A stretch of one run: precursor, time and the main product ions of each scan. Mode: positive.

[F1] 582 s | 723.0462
| m/z | rel. int. |
|---|---|
| 115.110 | 82 |
| 117.090 | 79 |
| 283.262 | 999 |
| 284.266 | 347 |
| 337.101 | 92 |
| 365.135 | 83 |
| 381.110 | 200 |
| 382.116 | 80 |
| 714.039 | 80 |
| 720.554 | 173 |
| 720.634 | 687 |
| 721.322 | 276 |
| 721.539 | 106 |
| 723.053 | 807 |

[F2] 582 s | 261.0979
| m/z | rel. int. |
|---|---|
| 141.094 | 303 |
| 156.088 | 363 |
| 167.087 | 363 |
| 194.112 | 288 |
| 201.164 | 288 |
| 207.136 | 591 |
| 208.146 | 333 |
| 209.157 | 348 |
| 227.163 | 999 |
| 228.168 | 409 |
| 259.091 | 515 |
| 259.197 | 288 |

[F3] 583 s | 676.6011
| m/z | rel. int. |
|---|---|
| 163.073 | 120 |
| 283.261 | 249 |
| 284.261 | 56 |
| 309.263 | 45 |
| 337.104 | 607 |
| 338.107 | 126 |
| 365.135 | 999 |
| 366.137 | 206 |
| 676.608 | 126 |

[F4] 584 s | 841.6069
| m/z | rel. int. |
|---|---|
| 115.112 | 117 |
| 117.090 | 177 |
| 173.151 | 310 |
| 174.156 | 73 |
| 227.196 | 131 |
| 231.197 | 142 |
| 233.175 | 73 |
| 289.237 | 147 |
| 365.137 | 110 |
| 837.651 | 73 |
| 838.633 | 999 |
| 839.134 | 893 |
| 839.641 | 774 |
| 841.616 | 546 |

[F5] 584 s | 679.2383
| m/z | rel. int. |
|---|---|
| 283.262 | 109 |
| 337.103 | 589 |
| 338.108 | 101 |
| 365.133 | 999 |
| 366.138 | 237 |
| 367.143 | 53 |
| 676.607 | 59 |
| 677.605 | 45 |

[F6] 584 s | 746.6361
| m/z | rel. int. |
|---|---|
| 139.112 | 264 |
| 173.155 | 228 |
| 241.200 | 228 |
| 261.107 | 353 |
| 309.279 | 999 |
| 310.282 | 375 |
| 336.229 | 213 |
| 365.136 | 389 |
| 412.301 | 198 |
| 579.501 | 213 |
| 743.567 | 213 |
| 744.573 | 294 |
| 744.624 | 330 |
| 744.655 | 264 |

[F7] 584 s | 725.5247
| m/z | rel. int. |
|---|---|
| 115.112 | 93 |
| 173.154 | 122 |
| 231.192 | 52 |
| 283.261 | 51 |
| 284.264 | 79 |
| 381.105 | 67 |
| 714.036 | 60 |
| 715.042 | 45 |
| 721.635 | 45 |
| 722.323 | 49 |
| 722.551 | 841 |
| 723.051 | 999 |
| 723.553 | 506 |
| 725.531 | 603 |

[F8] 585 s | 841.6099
| m/z | rel. int. |
|---|---|
| 115.111 | 187 |
| 117.089 | 81 |
| 166.130 | 55 |
| 173.155 | 169 |
| 175.131 | 62 |
| 227.201 | 89 |
| 231.195 | 66 |
| 337.107 | 58 |
| 406.332 | 54 |
| 745.581 | 50 |
| 838.638 | 658 |
| 839.137 | 999 |
| 839.646 | 744 |
| 841.615 | 601 |

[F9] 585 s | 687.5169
| m/z | rel. int. |
|---|---|
| 149.135 | 74 |
| 156.983 | 77 |
| 265.253 | 135 |
| 283.265 | 255 |
| 298.232 | 86 |
| 309.276 | 999 |
| 310.280 | 232 |
| 311.287 | 155 |
| 354.322 | 74 |
| 365.132 | 86 |
| 684.022 | 183 |
| 685.428 | 80 |
| 685.503 | 232 |
| 687.520 | 907 |

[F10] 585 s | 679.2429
| m/z | rel. int. |
|---|---|
| 283.262 | 134 |
| 337.103 | 470 |
| 338.106 | 87 |
| 365.135 | 999 |
| 366.137 | 295 |
| 367.143 | 74 |
| 676.610 | 63 |
| 677.608 | 96 |

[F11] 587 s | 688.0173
| m/z | rel. int. |
|---|---|
| 133.085 | 83 |
| 283.262 | 241 |
| 309.278 | 999 |
| 310.278 | 461 |
| 401.232 | 78 |
| 403.248 | 92 |
| 647.500 | 97 |
| 685.433 | 92 |
| 685.511 | 200 |
| 685.570 | 78 |
| 686.011 | 100 |
| 686.184 | 78 |
| 686.502 | 361 |
| 688.021 | 769 |

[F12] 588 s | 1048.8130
| m/z | rel. int. |
|---|---|
| 91.054 | 67 |
| 114.067 | 67 |
| 223.142 | 64 |
| 247.236 | 69 |
| 261.110 | 89 |
| 290.151 | 62 |
| 309.279 | 999 |
| 310.282 | 166 |
| 311.297 | 72 |
| 335.100 | 69 |
| 365.129 | 62 |
| 377.116 | 62 |
| 1045.746 | 82 |
| 1048.820 | 591 |

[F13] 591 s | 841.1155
| m/z | rel. int. |
|---|---|
| 101.096 | 42 |
| 115.111 | 67 |
| 117.090 | 92 |
| 173.152 | 124 |
| 231.194 | 54 |
| 233.172 | 67 |
| 251.190 | 43 |
| 664.613 | 76 |
| 838.128 | 41 |
| 838.633 | 748 |
| 839.137 | 999 |
| 839.287 | 41 |
| 841.113 | 648 |

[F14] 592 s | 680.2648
| m/z | rel. int. |
|---|---|
| 337.104 | 525 |
| 338.105 | 72 |
| 365.135 | 999 |
| 366.137 | 207 |
| 367.140 | 53 |

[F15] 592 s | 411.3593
| m/z | rel. int. |
|---|---|
| 97.062 | 68 |
| 107.084 | 82 |
| 107.962 | 110 |
| 109.101 | 59 |
| 177.091 | 65 |
| 178.164 | 62 |
| 186.133 | 121 |
| 198.957 | 70 |
| 205.194 | 68 |
| 215.067 | 65 |
| 273.262 | 70 |
| 365.038 | 96 |
| 395.358 | 82 |
| 411.361 | 999 |

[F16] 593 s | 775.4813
| m/z | rel. int. |
|---|---|
| 150.098 | 91 |
| 161.070 | 122 |
| 199.088 | 95 |
| 201.105 | 111 |
| 204.181 | 130 |
| 221.136 | 91 |
| 248.134 | 91 |
| 251.228 | 103 |
| 365.134 | 999 |
| 366.138 | 288 |
| 489.386 | 95 |
| 711.959 | 95 |
| 771.611 | 111 |
| 773.547 | 126 |

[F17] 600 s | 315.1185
| m/z | rel. int. |
|---|---|
| 105.033 | 397 |
| 106.039 | 83 |
| 134.027 | 90 |
| 149.059 | 999 |
| 150.062 | 272 |
| 163.077 | 67 |
| 168.992 | 67 |
| 177.089 | 67 |
| 208.000 | 70 |
| 236.875 | 64 |
| 239.917 | 70 |
| 249.897 | 67 |
| 275.108 | 67 |
| 292.901 | 70 |

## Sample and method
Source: Homo sapiens
Acquired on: maXis
Material: skin swab
Data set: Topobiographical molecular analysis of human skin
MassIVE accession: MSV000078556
